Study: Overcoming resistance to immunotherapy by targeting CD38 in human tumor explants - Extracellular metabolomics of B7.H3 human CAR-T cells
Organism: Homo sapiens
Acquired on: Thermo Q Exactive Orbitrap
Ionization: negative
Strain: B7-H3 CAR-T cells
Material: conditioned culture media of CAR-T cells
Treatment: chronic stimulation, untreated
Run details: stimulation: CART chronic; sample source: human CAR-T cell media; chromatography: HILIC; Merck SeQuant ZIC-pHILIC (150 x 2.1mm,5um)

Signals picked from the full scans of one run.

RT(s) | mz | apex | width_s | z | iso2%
439 | 161.009 | 1.9e6 | 9 | - | -
439 | 170.996 | 1.4e6 | 10 | - | -
439 | 152.023 | 1.0e6 | 8 | - | -
439 | 116.035 | 4.4e5 | 23 | - | -
439 | 280.068 | 3.9e5 | 7 | - | -
439 | 186.040 | 3.1e5 | 14 | - | -
439 | 114.049 | 2.5e5 | 13 | - | -
441 | 108.020 | 6.0e5 | 9 | - | -
441 | 311.040 | 5.2e5 | 30 | - | -
441 | 325.041 | 3.1e5 | 9 | - | -
442 | 148.043 | 1.4e6 | 14 | - | -
442 | 100.985 | 9.8e5 | 77 | - | -
442 | 114.052 | 9.7e5 | 11 | - | -
442 | 319.067 | 9.1e5 | 16 | 1 | -
442 | 203.056 | 4.2e5 | 20 | - | -
442 | 118.051 | 4.1e5 | 10 | - | -
442 | 266.029 | 3.6e5 | 8 | - | -
442 | 177.999 | 3.2e5 | 7 | - | -
442 | 151.032 | 3.1e5 | 9 | - | -
442 | 212.004 | 2.8e5 | 8 | - | -
443 | 152.995 | 9.2e5 | 10 | - | -
443 | 156.077 | 6.1e5 | 15 | - | -
443 | 215.837 | 5.2e5 | 9 | - | -
443 | 278.938 | 4.8e5 | 7 | - | -
443 | 187.097 | 4.1e5 | 16 | - | -
443 | 391.088 | 3.8e5 | 24 | - | -
443 | 284.041 | 3.5e5 | 14 | - | -
443 | 145.050 | 3.2e5 | 13 | - | -
444 | 166.054 | 1.5e6 | 75 | - | -
444 | 318.063 | 3.4e5 | 8 | - | -
444 | 343.053 | 3.1e5 | 9 | - | -
444 | 213.051 | 2.8e5 | 18 | - | -
444 | 130.998 | 2.7e5 | 15 | - | -
444 | 211.072 | 2.4e5 | 20 | - | -
445 | 391.032 | 8.0e5 | 8 | - | -
445 | 137.035 | 6.7e5 | 12 | - | -
445 | 100.040 | 5.9e5 | 51 | - | -
445 | 169.098 | 3.0e5 | 54 | - | -
445 | 239.140 | 2.7e5 | 20 | - | -
445 | 119.066 | 2.6e5 | 9 | - | -
445 | 318.931 | 2.5e5 | 7 | - | -
446 | 91.040 | 1.9e6 | 74 | - | -
446 | 293.996 | 1.4e6 | 13 | - | -
446 | 361.077 | 5.0e5 | 23 | - | -
446 | 182.045 | 3.7e5 | 17 | - | -
446 | 251.003 | 3.6e5 | 12 | - | -
446 | 114.023 | 2.7e5 | 11 | - | -
448 | 228.051 | 1.1e6 | 13 | 1 | -
448 | 89.027 | 3.6e5 | 23 | - | -
449 | 112.040 | 4.1e5 | 78 | - | -
449 | 390.981 | 3.3e5 | 14 | - | -
450 | 351.074 | 1.5e6 | 12 | 1 | -
450 | 371.974 | 1.0e6 | 12 | - | -
450 | 303.035 | 9.9e5 | 33 | - | -
450 | 461.073 | 7.7e5 | 16 | 1 | -
450 | 201.003 | 4.0e5 | 13 | - | -
450 | 123.902 | 3.5e5 | 45 | - | -
450 | 460.077 | 3.0e5 | 8 | - | -
450 | 450.947 | 2.9e5 | 9 | - | -
451 | 183.077 | 9.5e5 | 15 | - | -
451 | 359.062 | 7.4e5 | 15 | - | -
451 | 350.077 | 3.6e5 | 10 | - | -
452 | 187.108 | 4.5e5 | 14 | - | -
453 | 148.043 | 1.2e6 | 7 | - | -
453 | 287.040 | 8.9e5 | 17 | - | -
453 | 201.088 | 5.9e5 | 33 | - | -
453 | 465.105 | 4.5e5 | 8 | - | -
453 | 180.077 | 4.2e5 | 15 | - | -
453 | 311.115 | 4.0e5 | 9 | - | -
453 | 275.088 | 4.0e5 | 35 | - | -
453 | 269.040 | 3.7e5 | 12 | - | -
453 | 139.999 | 3.7e5 | 9 | - | -
453 | 469.082 | 3.6e5 | 20 | - | -
454 | 275.040 | 2.7e6 | 24 | - | -
454 | 249.061 | 2.4e6 | 30 | 1 | -
454 | 420.119 | 1.1e6 | 9 | - | -
454 | 243.050 | 9.9e5 | 15 | - | -
454 | 265.056 | 9.5e5 | 17 | - | -
454 | 117.036 | 9.4e5 | 28 | - | -
454 | 255.034 | 7.4e5 | 12 | - | -
454 | 453.088 | 6.5e5 | 17 | - | -
454 | 405.104 | 5.1e5 | 13 | - | -
454 | 332.135 | 4.7e5 | 8 | - | -
454 | 530.119 | 4.5e5 | 13 | - | -
454 | 349.077 | 4.1e5 | 22 | - | -
454 | 163.112 | 4.1e5 | 68 | - | -
454 | 232.924 | 3.8e5 | 20 | - | -
454 | 120.066 | 3.8e5 | 15 | - | -
454 | 340.052 | 3.8e5 | 17 | - | -
454 | 183.029 | 3.6e5 | 13 | - | -
454 | 242.040 | 3.6e5 | 18 | - | -
454 | 287.553 | 3.5e5 | 20 | - | -
454 | 177.057 | 2.9e5 | 13 | - | -
456 | 443.012 | 2.7e6 | 15 | 1 | -
456 | 575.110 | 2.3e6 | 20 | 1 | -
456 | 259.045 | 1.9e6 | 20 | - | -
456 | 531.115 | 1.4e6 | 15 | 1 | -
456 | 364.038 | 9.7e5 | 14 | - | -
456 | 119.050 | 8.7e5 | 10 | - | -
456 | 595.097 | 7.5e5 | 18 | 1 | -
456 | 169.014 | 6.6e5 | 16 | - | -
456 | 333.012 | 6.1e5 | 9 | - | -
456 | 361.140 | 5.3e5 | 9 | - | -
456 | 182.093 | 4.2e5 | 15 | - | -
456 | 159.029 | 3.6e5 | 14 | - | -
456 | 253.092 | 3.6e5 | 12 | - | -
456 | 152.083 | 3.0e5 | 14 | - | -
456 | 496.140 | 2.9e5 | 18 | - | -
456 | 173.045 | 2.5e5 | 18 | - | -
456 | 520.989 | 2.5e5 | 13 | - | -
456 | 162.056 | 2.5e5 | 59 | - | -
457 | 163.040 | 1.7e6 | 12 | 1 | -
457 | 354.031 | 1.4e6 | 10 | 1 | -
457 | 141.019 | 1.2e6 | 21 | - | -
457 | 399.096 | 8.6e5 | 12 | 1 | -
457 | 393.149 | 7.5e5 | 9 | - | -
457 | 185.056 | 6.9e5 | 15 | - | -
457 | 586.178 | 5.7e5 | 8 | - | -
457 | 218.022 | 5.7e5 | 15 | - | -
457 | 391.154 | 4.6e5 | 13 | - | -
457 | 440.119 | 3.6e5 | 7 | - | -
457 | 339.110 | 3.2e5 | 10 | - | -
457 | 139.051 | 3.1e5 | 45 | - | -
457 | 279.098 | 2.7e5 | 21 | - | -
457 | 464.117 | 2.5e5 | 13 | - | -
458 | 252.087 | 1.2e6 | 16 | - | -
458 | 260.053 | 8.9e5 | 15 | - | -
458 | 189.090 | 7.3e5 | 12 | - | -
458 | 442.016 | 6.8e5 | 14 | - | -
458 | 181.063 | 6.1e5 | 14 | - | -
458 | 257.030 | 5.2e5 | 37 | - | -
458 | 189.076 | 4.9e5 | 14 | - | -
458 | 258.920 | 3.8e5 | 29 | - | -
458 | 183.041 | 3.4e5 | 26 | - | -
458 | 240.051 | 3.0e5 | 18 | - | -
458 | 121.040 | 2.6e5 | 32 | - | -
458 | 534.145 | 2.5e5 | 12 | - | -
459 | 172.957 | 1.9e6 | 44 | - | -
459 | 264.077 | 1.3e6 | 7 | - | -
459 | 180.073 | 9.4e5 | 10 | - | -
459 | 153.019 | 8.0e5 | 18 | - | -
459 | 216.087 | 6.6e5 | 30 | - | -
459 | 154.947 | 5.4e5 | 67 | - | -
459 | 152.035 | 4.6e5 | 13 | - | -
459 | 291.072 | 4.5e5 | 17 | - | -
459 | 178.051 | 4.0e5 | 15 | - | -
459 | 155.035 | 3.8e5 | 20 | - | -
459 | 212.075 | 3.6e5 | 14 | - | -
459 | 134.061 | 3.5e5 | 18 | - | -
459 | 379.122 | 2.9e5 | 22 | - | -
459 | 227.103 | 2.8e5 | 39 | - | -
459 | 612.176 | 2.5e5 | 8 | - | -
460 | 168.077 | 2.1e6 | 12 | 1 | -
460 | 495.137 | 1.1e6 | 20 | - | -
460 | 148.043 | 9.9e5 | 31 | - | -
460 | 198.954 | 5.4e5 | 35 | - | -
460 | 258.061 | 3.1e5 | 30 | - | -
460 | 364.947 | 2.9e5 | 12 | - | -
460 | 245.114 | 2.8e5 | 18 | - | -
460 | 320.044 | 2.7e5 | 28 | - | -
461 | 208.992 | 1.9e6 | 10 | - | -
461 | 286.970 | 1.8e6 | 12 | - | -
461 | 374.078 | 1.1e6 | 10 | - | -
461 | 287.051 | 1.1e6 | 17 | - | -
461 | 476.104 | 5.3e5 | 8 | 1 | -
461 | 352.088 | 5.2e5 | 28 | - | -
461 | 249.044 | 4.6e5 | 17 | - | -
461 | 345.082 | 2.7e5 | 22 | - | -
462 | 233.047 | 1.4e6 | 9 | - | -
462 | 218.035 | 1.0e6 | 10 | - | -
462 | 278.068 | 8.8e5 | 9 | - | -
462 | 304.980 | 8.6e5 | 10 | - | -
462 | 170.046 | 6.9e5 | 24 | - | -
462 | 207.996 | 4.7e5 | 10 | - | -
462 | 203.036 | 4.1e5 | 23 | - | -
462 | 429.078 | 3.0e5 | 10 | - | -
462 | 629.036 | 2.9e5 | 22 | - | -
462 | 232.050 | 2.8e5 | 9 | - | -
462 | 391.068 | 2.6e5 | 13 | - | -
464 | 142.014 | 1.1e6 | 32 | - | -
464 | 194.905 | 7.6e5 | 26 | - | -
464 | 393.091 | 7.2e5 | 9 | - | -
464 | 305.032 | 5.4e5 | 15 | - | -
464 | 406.062 | 4.1e5 | 15 | - | -
464 | 328.047 | 3.3e5 | 10 | - | -
466 | 460.090 | 4.5e5 | 12 | - | -
466 | 224.002 | 3.3e5 | 13 | - | -
467 | 304.047 | 1.3e6 | 13 | - | -
467 | 300.039 | 1.2e6 | 51 | - | -
467 | 364.001 | 5.9e5 | 13 | - | -
467 | 405.079 | 5.8e5 | 13 | - | -
467 | 294.009 | 4.7e5 | 14 | - | -
467 | 371.986 | 4.1e5 | 10 | - | -
467 | 303.051 | 3.6e5 | 13 | - | -
468 | 330.046 | 4.5e5 | 18 | - | -
468 | 364.052 | 3.6e5 | 22 | - | -
468 | 533.161 | 3.5e5 | 16 | - | -
469 | 381.078 | 1.4e6 | 17 | 1 | -
469 | 382.062 | 8.3e5 | 32 | - | -
469 | 117.036 | 8.1e5 | 23 | - | -
469 | 135.945 | 6.0e5 | 51 | - | -
471 | 131.018 | 6.6e5 | 9 | - | -
471 | 153.019 | 2.6e5 | 39 | - | -
472 | 361.007 | 2.5e6 | 29 | 1 | -
472 | 187.024 | 1.6e6 | 18 | - | -
472 | 231.062 | 9.7e5 | 39 | - | -
472 | 397.042 | 4.3e5 | 12 | - | -
472 | 402.085 | 3.8e5 | 13 | - | -
472 | 222.098 | 3.6e5 | 10 | - | -
473 | 233.030 | 2.2e6 | 16 | - | -
473 | 170.997 | 1.5e6 | 15 | - | -
473 | 448.114 | 1.4e6 | 16 | - | -
473 | 439.089 | 1.1e6 | 22 | - | -
473 | 397.115 | 5.4e5 | 9 | - | -
473 | 394.098 | 3.3e5 | 13 | - | -
473 | 127.040 | 2.8e5 | 26 | - | -
474 | 549.055 | 9.1e5 | 24 | 1 | -
474 | 235.045 | 7.3e5 | 30 | - | -
474 | 360.011 | 6.0e5 | 28 | - | -
474 | 573.075 | 5.7e5 | 14 | 1 | -
474 | 465.105 | 5.3e5 | 16 | - | -
474 | 480.120 | 3.9e5 | 14 | - | -
474 | 438.092 | 3.3e5 | 20 | - | -
474 | 530.167 | 3.1e5 | 10 | - | -
474 | 396.046 | 2.6e5 | 12 | - | -
474 | 122.975 | 2.5e5 | 44 | - | -
475 | 71.014 | 2.7e6 | 7 | - | -
475 | 421.079 | 1.7e6 | 12 | 1 | -
475 | 135.045 | 1.2e6 | 48 | - | -
475 | 261.108 | 9.2e5 | 13 | - | -
475 | 227.078 | 7.5e5 | 13 | - | -
475 | 127.999 | 4.6e5 | 46 | - | -
475 | 371.045 | 4.3e5 | 13 | - | -
475 | 420.082 | 4.2e5 | 14 | - | -
475 | 572.078 | 4.1e5 | 16 | - | -
475 | 137.940 | 2.7e5 | 55 | - | -
475 | 478.100 | 2.4e5 | 23 | - | -
476 | 162.040 | 8.8e5 | 26 | - | -
476 | 481.117 | 8.7e5 | 10 | - | -
476 | 317.051 | 8.0e5 | 22 | - | -
476 | 307.083 | 6.6e5 | 23 | - | -
476 | 396.095 | 5.8e5 | 23 | - | -
476 | 103.999 | 5.6e5 | 68 | - | -
476 | 434.110 | 5.5e5 | 18 | - | -
476 | 116.928 | 4.7e5 | 30 | - | -
476 | 571.075 | 4.1e5 | 21 | - | -
476 | 437.110 | 2.7e5 | 20 | - | -
476 | 190.026 | 2.5e5 | 10 | - | -
476 | 80.965 | 2.5e5 | 76 | - | -
477 | 379.087 | 8.7e5 | 25 | - | -
477 | 350.089 | 7.4e5 | 20 | - | -
477 | 288.052 | 4.5e5 | 25 | - | -
477 | 289.960 | 3.9e5 | 18 | - | -
477 | 476.869 | 3.5e5 | 29 | - | -
477 | 327.037 | 3.3e5 | 14 | - | -
477 | 657.151 | 3.2e5 | 10 | - | -
477 | 305.000 | 3.2e5 | 24 | - | -
477 | 403.116 | 3.1e5 | 21 | - | -
477 | 377.072 | 3.0e5 | 29 | - | -
477 | 284.030 | 3.0e5 | 17 | - | -
477 | 335.078 | 2.6e5 | 25 | - | -
477 | 102.019 | 2.5e5 | 43 | - | -
477 | 167.970 | 2.4e5 | 32 | - | -
479 | 277.073 | 1.8e6 | 16 | - | -
479 | 468.103 | 1.8e6 | 18 | - | -
479 | 378.072 | 1.4e6 | 23 | - | -
479 | 151.996 | 1.3e6 | 33 | - | -
479 | 337.094 | 1.3e6 | 14 | - | -
479 | 445.082 | 1.2e6 | 18 | 1 | -
479 | 367.086 | 1.2e6 | 13 | - | -
479 | 278.980 | 8.7e5 | 17 | - | -
479 | 218.030 | 6.2e5 | 45 | - | -
479 | 422.111 | 5.5e5 | 17 | - | -
479 | 276.077 | 4.8e5 | 15 | - | -
479 | 206.030 | 3.9e5 | 39 | - | -
479 | 72.993 | 3.6e5 | 21 | - | -
479 | 531.127 | 2.5e5 | 13 | - | -
480 | 215.032 | 2.2e6 | 14 | - | -
480 | 119.035 | 2.2e6 | 35 | - | -
480 | 293.051 | 1.7e6 | 29 | 1 | -
480 | 85.029 | 1.4e6 | 18 | - | -
480 | 165.040 | 1.0e6 | 18 | - | -
480 | 349.058 | 9.9e5 | 26 | - | -
480 | 364.069 | 9.8e5 | 21 | 1 | -
480 | 481.100 | 7.8e5 | 22 | - | -
480 | 553.159 | 6.7e5 | 12 | - | -
480 | 395.099 | 6.4e5 | 22 | - | -
480 | 269.087 | 6.2e5 | 14 | - | -
480 | 234.061 | 5.9e5 | 39 | - | -
480 | 217.029 | 5.8e5 | 15 | - | -
480 | 320.079 | 5.0e5 | 14 | - | -
480 | 73.029 | 4.6e5 | 28 | - | -
480 | 290.051 | 4.2e5 | 16 | - | -
480 | 444.085 | 4.0e5 | 15 | - | -
480 | 423.095 | 3.9e5 | 17 | - | -
480 | 336.098 | 3.9e5 | 16 | - | -
480 | 757.204 | 3.9e5 | 9 | - | -
480 | 387.056 | 3.9e5 | 28 | - | -
480 | 352.093 | 3.5e5 | 13 | - | -
480 | 242.051 | 3.5e5 | 20 | - | -
480 | 122.024 | 3.4e5 | 92 | - | -
480 | 291.083 | 3.4e5 | 26 | - | -
480 | 546.170 | 3.1e5 | 10 | - | -
480 | 204.056 | 2.9e5 | 25 | - | -
480 | 447.094 | 2.9e5 | 25 | - | -
480 | 495.105 | 2.6e5 | 15 | - | -
480 | 375.091 | 2.4e5 | 18 | - | -
481 | 471.078 | 1.9e6 | 20 | - | -
481 | 282.033 | 1.9e6 | 21 | - | -
481 | 377.088 | 1.8e6 | 23 | - | -
481 | 397.079 | 1.5e6 | 20 | 1 | -
481 | 149.045 | 1.4e6 | 14 | - | -
481 | 492.103 | 1.4e6 | 20 | - | -
481 | 393.083 | 6.5e5 | 15 | - | -
481 | 111.008 | 6.1e5 | 44 | - | -
481 | 406.079 | 4.4e5 | 24 | - | -
481 | 91.778 | 4.3e5 | 14 | - | -
481 | 359.119 | 3.8e5 | 12 | - | -
481 | 365.090 | 3.4e5 | 20 | - | -
481 | 99.045 | 3.4e5 | 21 | - | -
481 | 480.101 | 3.4e5 | 17 | - | -
481 | 371.082 | 2.8e5 | 20 | - | -
481 | 154.051 | 2.6e5 | 18 | - | -
481 | 232.046 | 2.5e5 | 25 | - | -
481 | 334.094 | 2.5e5 | 21 | - | -
482 | 129.019 | 2.2e6 | 16 | - | -
482 | 131.035 | 1.7e6 | 18 | - | -
482 | 394.079 | 1.6e6 | 20 | 1 | 27
482 | 616.086 | 8.0e5 | 26 | - | -
482 | 95.014 | 6.4e5 | 12 | - | -
482 | 463.092 | 6.2e5 | 17 | - | -
482 | 285.025 | 5.2e5 | 28 | - | -
482 | 253.092 | 3.2e5 | 9 | - | -
482 | 743.205 | 2.7e5 | 10 | - | -
482 | 435.094 | 2.6e5 | 18 | - | -
483 | 153.016 | 1.2e6 | 18 | - | -
483 | 547.167 | 1.0e6 | 12 | 1 | -
483 | 380.072 | 8.4e5 | 21 | - | -
483 | 580.130 | 5.7e5 | 15 | - | -
483 | 229.035 | 4.7e5 | 24 | - | -
483 | 477.203 | 3.1e5 | 14 | - | -
483 | 353.156 | 3.1e5 | 12 | - | -
483 | 392.080 | 2.8e5 | 21 | - | -
483 | 123.008 | 2.5e5 | 31 | - | -
484 | 272.088 | 2.5e6 | 25 | 1 | -
484 | 359.042 | 1.8e6 | 12 | 1 | -
484 | 470.082 | 1.0e6 | 20 | - | -
484 | 205.052 | 1.0e6 | 21 | - | -
484 | 187.041 | 6.7e5 | 21 | - | -
484 | 164.056 | 5.8e5 | 15 | - | -
484 | 83.014 | 5.5e5 | 22 | - | -
484 | 97.029 | 4.9e5 | 26 | - | -
484 | 472.080 | 4.8e5 | 18 | - | -
484 | 284.039 | 4.3e5 | 20 | - | -
484 | 283.068 | 3.6e5 | 25 | - | -
484 | 348.062 | 3.2e5 | 16 | - | -
484 | 121.050 | 2.9e5 | 43 | - | -
486 | 348.074 | 1.8e6 | 22 | - | -
486 | 125.024 | 1.6e6 | 25 | - | -
486 | 511.110 | 7.9e5 | 16 | 1 | -
486 | 351.109 | 7.8e5 | 14 | - | -
486 | 511.127 | 7.5e5 | 9 | - | -
486 | 176.071 | 7.1e5 | 87 | - | -
486 | 411.094 | 6.9e5 | 16 | - | -
486 | 347.078 | 6.5e5 | 21 | - | -
486 | 510.129 | 5.6e5 | 9 | - | -
486 | 351.056 | 5.6e5 | 13 | - | -
486 | 200.104 | 5.6e5 | 14 | - | -
486 | 308.098 | 4.5e5 | 22 | - | -
486 | 358.045 | 4.4e5 | 12 | - | -
486 | 349.094 | 3.9e5 | 18 | - | -
486 | 659.129 | 3.2e5 | 15 | - | -
486 | 148.991 | 2.9e5 | 20 | - | -
486 | 315.093 | 2.8e5 | 10 | - | -
487 | 102.056 | 1.7e6 | 15 | - | -
487 | 262.056 | 1.2e6 | 26 | - | -
487 | 95.980 | 1.1e6 | 76 | - | -
487 | 123.056 | 9.1e5 | 12 | - | -
487 | 277.085 | 7.5e5 | 10 | - | -
487 | 121.029 | 6.3e5 | 78 | - | -
487 | 389.072 | 4.4e5 | 30 | - | -
487 | 419.034 | 4.0e5 | 31 | - | -
487 | 284.031 | 3.5e5 | 13 | - | -
487 | 146.082 | 3.2e5 | 16 | - | -
487 | 209.030 | 2.6e5 | 36 | - | -
487 | 392.101 | 2.6e5 | 16 | - | -
487 | 126.056 | 2.5e5 | 36 | - | -
487 | 383.113 | 2.5e5 | 13 | - | -
488 | 327.046 | 2.7e6 | 10 | 1 | -
488 | 255.062 | 8.8e5 | 13 | - | -
488 | 499.141 | 4.2e5 | 13 | - | -
488 | 321.063 | 2.6e5 | 28 | - | -
488 | 273.025 | 2.5e5 | 53 | - | -
489 | 213.051 | 1.2e6 | 28 | - | -
489 | 153.067 | 9.9e5 | 12 | - | -
489 | 450.104 | 9.5e5 | 18 | - | -
489 | 148.043 | 5.9e5 | 22 | - | -
489 | 548.058 | 4.6e5 | 22 | - | -
489 | 295.078 | 4.2e5 | 9 | - | -
489 | 395.063 | 3.1e5 | 20 | - | -
